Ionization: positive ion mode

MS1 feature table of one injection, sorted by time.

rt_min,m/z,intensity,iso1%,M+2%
15.00,726.272,1.8e2,-,-
15.00,721.267,1.4e2,50,-
15.00,1273.508,1.4e2,-,-
15.00,1008.528,1.2e2,-,-
15.00,717.256,9.4e1,56,-
15.00,667.250,8.8e1,-,-
15.00,1307.517,8.1e1,69,69
15.00,905.471,7.0e1,52,-
15.00,506.195,7.0e1,-,-
15.00,621.649,6.1e1,-,-
15.00,1014.620,5.9e1,-,-
15.00,1271.512,5.7e1,113,-
15.00,861.489,4.8e1,-,-
15.00,661.249,4.7e1,-,-
15.00,749.251,4.5e1,-,-
15.01,1589.828,1.7e2,80,48
15.01,1590.826,1.6e2,51,24
15.01,690.277,1.3e2,-,-
15.01,1247.493,9.9e1,-,-
15.01,697.261,9.3e1,-,-
15.01,1243.050,8.8e1,-,-
15.01,729.165,7.1e1,-,-
15.01,716.249,5.7e1,-,-
15.01,1347.430,5.7e1,-,-
15.01,744.276,4.8e1,-,-
15.01,628.003,4.7e1,-,-
15.02,719.258,1.9e2,-,-
15.02,715.256,1.3e2,-,-
15.02,409.193,1.0e2,53,-
15.02,1289.512,9.5e1,96,86
15.02,624.886,9.0e1,-,-
15.02,728.284,7.9e1,-,-
15.02,678.288,6.8e1,-,-
15.02,698.267,6.7e1,-,-
15.02,763.482,5.5e1,-,-
15.02,731.242,5.1e1,-,-
15.02,1294.524,4.5e1,-,-
15.02,1261.540,4.4e1,-,-
15.03,513.351,1.7e2,34,-
15.03,719.250,1.6e2,-,-
